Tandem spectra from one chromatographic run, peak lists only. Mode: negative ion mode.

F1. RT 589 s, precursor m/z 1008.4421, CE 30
91.0639 6
99.9255 9
112.9855 56
154.0009 8
198.8864 7
277.2172 100
279.2329 72
463.3304 7
613.1744 8
649.3246 9
736.4933 60
893.2844 9

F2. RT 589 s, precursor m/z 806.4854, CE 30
148.8142 8
148.8201 10
148.8258 7
148.8318 25
148.8387 9
148.8440 10
148.8499 9
148.8557 6
148.8615 6
277.2171 100
278.2206 92
279.2210 17
279.2329 38
280.2364 60
281.2376 24
301.2166 5
566.8202 5
738.4953 8

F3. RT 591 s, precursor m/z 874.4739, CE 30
96.1059 16
153.1271 20
218.8287 16
277.2172 100
278.2202 85
279.2341 23
280.2361 51
626.4442 22
738.5061 37

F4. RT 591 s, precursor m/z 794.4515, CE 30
236.9802 6
244.8813 6
277.2173 100
279.2333 67
359.3771 6
365.0621 7

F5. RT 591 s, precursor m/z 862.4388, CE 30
89.0600 17
102.9567 29
171.8991 16
277.2178 100
279.2328 76
736.4946 30

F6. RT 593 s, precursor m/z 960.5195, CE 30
112.9854 100

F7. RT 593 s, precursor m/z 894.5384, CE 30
112.9854 100
113.9884 6
139.0262 6
161.1474 5
281.2913 6
283.1344 6
298.0998 6
372.4280 7
712.5528 7
810.0479 6

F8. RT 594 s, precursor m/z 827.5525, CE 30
103.9841 3
123.0924 3
168.0428 5
173.0317 3
275.2370 3
277.2173 72
278.2207 100
279.2214 18
279.2328 53
280.2372 78
281.2389 44
282.2415 13
483.2355 4
504.3045 4
509.1553 4
767.5323 15

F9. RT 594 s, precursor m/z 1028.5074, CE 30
89.0184 4
90.9371 4
112.9854 100
118.0956 4
128.8964 4
163.8701 4
180.9726 11
188.8323 4
220.0718 5
224.0573 4
238.1437 5
245.1830 5
329.0810 5
342.1742 4
580.9095 5
870.0316 5
877.6931 4

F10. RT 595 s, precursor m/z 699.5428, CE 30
124.9770 7
129.9121 6
135.0526 6
140.0112 23
153.1626 7
241.2172 21
242.2204 11
277.2174 42
278.2207 37
281.2484 10
455.9115 6
467.3657 6
631.4819 100
687.5633 7

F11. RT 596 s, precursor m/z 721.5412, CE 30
78.9586 4
168.0429 16
169.0462 4
659.5125 6
660.5154 8
661.5197 100

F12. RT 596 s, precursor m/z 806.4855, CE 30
160.0807 13
167.9061 12
204.0320 13
277.2177 100
278.2210 88
279.2329 46
280.2365 63
281.2391 19
341.0988 14
361.9402 14
405.8714 14
405.9045 15
405.9473 13
468.3877 13

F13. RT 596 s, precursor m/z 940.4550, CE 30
103.9620 9
112.9854 20
277.2175 100
279.2328 57
406.7260 12
512.1807 11
621.7047 11
718.3340 11
736.4935 33
896.7184 12

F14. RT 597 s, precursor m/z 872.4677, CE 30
140.0116 4
277.2173 100
279.2328 68
474.2645 4
476.2791 5
736.4929 21

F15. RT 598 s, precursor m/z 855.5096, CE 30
75.0873 6
105.9154 7
112.9854 100
133.1761 7
149.9976 7
166.0490 8
353.6664 8
507.7844 7
633.9929 7
655.9059 7
659.5144 22
667.9384 9

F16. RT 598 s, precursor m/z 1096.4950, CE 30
76.8852 8
109.1100 10
112.9855 100
116.0042 9
148.8123 17
148.8210 25
148.8307 41
148.8407 24
148.8497 18
180.9730 11
221.0913 9
248.9604 13
355.0174 9
457.1263 10
463.4856 10
569.3897 10
783.3613 8
822.1727 10

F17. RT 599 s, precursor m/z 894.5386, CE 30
112.9854 100
113.9886 11
114.9896 8
130.0733 6
184.8335 6
224.1958 6
230.2807 6
240.9292 6
283.0103 8
304.3206 6
385.1262 6
402.2676 6
406.6718 6
453.1614 6
486.1544 6
628.0588 8
727.3678 6
888.2227 6

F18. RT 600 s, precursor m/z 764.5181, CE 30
100.0625 46
177.0255 43
236.2349 44
246.0715 44
248.8476 44
250.2496 53
277.2178 61
279.2336 100
283.3207 45

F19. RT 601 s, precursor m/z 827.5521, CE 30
109.9831 6
146.9429 5
168.0426 8
193.9421 5
211.1514 5
277.2172 82
278.2207 95
279.2218 26
279.2330 66
280.2372 100
281.2391 57
282.2423 15
494.2045 6
504.3033 10
767.5375 15

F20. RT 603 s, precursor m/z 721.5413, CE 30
78.9586 4
168.0428 19
169.0460 6
659.5117 4
660.5184 12
661.5197 100

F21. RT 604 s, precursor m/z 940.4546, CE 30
112.8672 13
153.0490 13
179.1647 15
277.2177 100
279.2328 72
293.0488 13
320.2801 14
406.8434 14
406.8747 14
451.8162 12
587.9346 14
606.9779 14
628.7495 15
736.4890 21

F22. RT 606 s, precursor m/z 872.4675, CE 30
112.9848 7
135.0257 5
242.8334 6
277.2173 100
279.2326 74
310.0781 7
407.3332 9
430.4006 6
433.7889 6
736.4893 22

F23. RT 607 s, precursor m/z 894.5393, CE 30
89.0335 9
112.9855 100
193.8450 9
213.0650 9
369.3095 10
631.8836 10
690.5501 10

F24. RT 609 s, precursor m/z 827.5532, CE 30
100.8764 11
112.9851 15
146.8432 11
261.0650 11
275.8430 12
277.2172 63
278.2204 100
279.2329 62
280.2371 73
281.2395 43
352.0059 10
406.4325 12
408.0453 11
463.3473 10
517.9138 10
678.9352 12
767.5342 18

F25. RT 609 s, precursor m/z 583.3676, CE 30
310.1628 3
367.3586 31
509.6044 4
543.8337 3
583.3675 100

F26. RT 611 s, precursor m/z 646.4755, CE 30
90.0154 7
140.0116 14
171.1027 10
277.2180 11
278.2213 12
279.2329 13
281.2487 89
282.2520 78
295.2277 100
296.2308 79
297.2430 10
298.2472 8
313.2391 11
346.8842 7
360.3338 8
378.4622 8
578.4883 23
600.4695 49

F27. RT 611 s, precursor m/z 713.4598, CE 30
112.9854 34
138.9423 4
140.0112 5
253.2173 78
254.2206 53
279.2329 100
280.2364 70
281.2490 27
295.2277 43
313.2392 5
317.9866 4
335.2193 4
416.1508 4
570.4439 4
577.4828 12
597.0747 4
599.4666 24
645.4958 7

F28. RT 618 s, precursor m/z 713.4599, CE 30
112.9855 11
140.0116 13
196.0378 6
253.2172 72
254.2207 43
255.2331 28
256.2363 25
277.2173 82
278.2206 64
279.2329 100
280.2363 84
281.2482 14
295.2277 16
451.2665 4
453.2813 4
577.4842 5
599.4641 8
645.4985 25

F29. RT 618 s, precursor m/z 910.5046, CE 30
85.9665 7
92.0942 7
94.0930 6
112.9854 100
123.9641 6
147.8430 6
176.9534 6
260.0545 7
279.1462 6
303.9680 7
356.2080 7
396.3103 6
406.9472 7
444.1510 6
447.8809 6
486.8364 6
505.2684 6
546.2222 7

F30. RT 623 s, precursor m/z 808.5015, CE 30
152.9954 6
279.2329 100
280.2363 97
281.2391 41
283.2638 7
419.2562 3
477.2813 4
740.5144 12

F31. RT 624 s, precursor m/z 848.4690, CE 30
178.7820 7
221.7536 8
223.9146 7
241.0117 13
255.2328 44
269.2490 15
277.2171 100
279.2329 23
280.2361 7
296.8061 7
406.2435 9
406.6862 8
452.2796 12
467.2960 8
712.4922 30

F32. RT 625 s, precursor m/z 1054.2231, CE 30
134.9844 68
141.9316 68
144.8539 70
214.1875 73
241.0099 70
249.3036 68
267.7841 88
286.2821 69
407.4685 100
654.8423 80

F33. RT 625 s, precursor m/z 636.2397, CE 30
93.1309 71
315.8257 79
383.4337 100
408.7693 93
471.2139 87
597.3116 77
610.3483 71

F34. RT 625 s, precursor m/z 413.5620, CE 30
80.9043 83
86.8850 74
218.0639 86
229.7386 91
253.1380 100

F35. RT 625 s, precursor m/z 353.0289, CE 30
95.9605 81
140.8431 81
221.2340 93
222.1540 79
232.0662 94
263.0126 100

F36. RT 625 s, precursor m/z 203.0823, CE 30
137.3781 17
137.4695 17
155.7869 17
161.1601 20
173.4872 100

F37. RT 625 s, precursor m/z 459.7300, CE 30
78.8801 49
87.7727 49
99.9637 52
102.3281 48
116.8965 52
173.4846 100
173.4919 69
179.6256 51
234.6495 48
255.6978 48
387.5878 57
409.5775 60

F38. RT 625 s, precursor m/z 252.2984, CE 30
83.4001 11
84.5963 11
92.3542 12
108.1571 12
109.7116 10
120.8979 11
153.8954 12
173.4885 100

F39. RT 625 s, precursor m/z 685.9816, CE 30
92.9180 76
115.9900 71
153.9071 82
233.0293 87
263.0540 83
279.2333 100
356.3608 74
379.1280 76
406.4787 79

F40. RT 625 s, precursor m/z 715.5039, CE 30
140.0112 4
148.8107 4
148.8197 8
148.8284 12
148.8382 11
148.8470 9
148.8554 4
255.2331 26
256.2365 32
257.2399 18
258.2409 4
277.2172 51
278.2205 100
279.2226 60
280.2260 20
453.2838 4
454.2852 4
715.5010 4

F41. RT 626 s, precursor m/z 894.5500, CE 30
112.9853 100
279.2328 8

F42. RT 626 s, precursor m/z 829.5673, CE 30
279.2329 77
280.2363 100
281.2392 52
282.2420 15
506.3150 4
769.5486 11

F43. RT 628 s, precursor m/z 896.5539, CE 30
112.9854 100
113.9888 7
114.9897 5
170.0107 3
181.2225 3
182.9587 3
391.0331 3
407.2118 3
450.7034 3
523.5034 4
690.1630 4
744.5865 4
869.3903 3
887.8586 3

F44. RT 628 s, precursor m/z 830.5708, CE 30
279.2330 70
280.2363 100
281.2391 73
282.2422 28
283.2450 7
506.3151 3
507.3218 3
770.5515 9

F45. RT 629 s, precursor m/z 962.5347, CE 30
106.9803 6
112.9855 100
122.9398 5
193.1936 5
213.8687 4
279.2327 6
312.0398 5
353.1706 5
389.4375 5
466.6682 5
493.6760 5
822.2995 5
917.2552 5

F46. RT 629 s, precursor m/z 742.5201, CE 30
89.0242 9
183.9508 7
185.1700 5
277.2180 13
278.2209 14
279.2339 100
280.2366 92
281.2383 91
282.2411 48
392.1410 6
394.9115 6
419.4512 5
498.8073 6
506.0869 6
560.3501 7
652.5602 6
654.7396 7

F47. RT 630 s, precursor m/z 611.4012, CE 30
79.9569 2
88.9632 1
126.1213 1
154.8628 1
184.1856 1
195.0677 1
200.8884 1
275.1810 1
395.3895 26
410.7160 1
522.7048 1
573.3884 1
611.3986 100

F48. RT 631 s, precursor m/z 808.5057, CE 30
109.1507 7
124.0511 7
144.9554 6
152.9954 7
203.9450 7
277.2166 11
278.2199 11
279.2335 99
280.2361 100
281.2388 43
283.2636 22
483.5916 7
648.6287 7

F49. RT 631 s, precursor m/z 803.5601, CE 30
148.8120 15
148.8228 18
148.8325 48
148.8430 29
148.8528 15
253.2171 18
254.2212 16
255.2330 33
256.2364 40
257.2383 21
277.2178 58
278.2209 100
279.2230 41
280.2371 23
328.1175 12
437.1538 12
617.4166 12
743.5309 30

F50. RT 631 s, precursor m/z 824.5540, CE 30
168.0428 5
224.0685 3
255.2335 9
257.2276 3
277.2172 95
279.2328 100
301.2169 15
502.2950 4
504.3109 5
764.5212 9

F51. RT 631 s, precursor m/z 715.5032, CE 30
127.0511 10
138.1782 7
140.0116 11
196.7904 6
255.2325 31
256.2361 40
257.2404 14
277.2172 69
278.2207 100
279.2228 72
280.2256 15

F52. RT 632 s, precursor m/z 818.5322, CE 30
279.2328 100
280.2362 13
281.2388 6
766.5387 3

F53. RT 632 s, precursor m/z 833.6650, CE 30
162.2004 31
241.0115 100
255.2330 84
279.2327 94
299.8930 33
391.2271 38
406.8860 36
553.2765 42
724.5361 28
829.6866 30

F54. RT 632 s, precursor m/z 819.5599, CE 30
119.0580 4
121.9944 4
122.8641 4
124.9331 5
135.1774 4
171.9983 4
279.2330 100
280.2362 63
449.8129 4
497.7747 4
504.3128 5
526.5103 4
594.5869 4

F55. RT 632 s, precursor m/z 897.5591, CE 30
112.9855 100
114.9894 17
138.0416 13
145.1438 13
173.9124 14
213.9175 14
286.2389 14
406.9502 16
406.9833 18
470.4044 15
540.9218 14
634.0346 13
682.7072 14
762.1476 14
822.5578 18
857.4638 13

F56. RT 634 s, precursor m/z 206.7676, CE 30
76.3022 14
99.4226 13
112.3096 17
126.7817 15
143.9321 15
147.1947 14
173.4888 100

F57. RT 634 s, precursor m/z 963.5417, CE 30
112.9854 100
127.8546 6
148.8126 10
148.8219 18
148.8324 26
148.8428 16
148.8519 10
148.8629 9
148.8708 7
166.9433 5
230.8394 5
312.3658 9
575.0414 7
604.8927 6
812.4512 6
841.6167 7

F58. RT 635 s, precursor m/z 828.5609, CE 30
168.0431 3
279.2332 100
280.2364 100
281.2389 36
505.3132 4
506.3158 3
768.5461 11

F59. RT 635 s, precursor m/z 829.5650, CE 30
279.2331 76
280.2364 100
281.2391 55
282.2412 14
506.3154 3
769.5485 11

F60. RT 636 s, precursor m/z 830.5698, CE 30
168.0432 3
278.2208 3
279.2333 56
280.2363 100
281.2391 70
282.2413 28
283.2434 5
506.3167 5
770.5530 14

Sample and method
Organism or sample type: Helicoverpa armigera
MS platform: Thermo Fusion Tribrid Orbitrap
Treatment: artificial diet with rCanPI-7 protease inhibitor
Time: early response (0.5-6 h)
Method: negative mode
Medium: artificial diet
Material: whole larvae
This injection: sample source: Early
Study: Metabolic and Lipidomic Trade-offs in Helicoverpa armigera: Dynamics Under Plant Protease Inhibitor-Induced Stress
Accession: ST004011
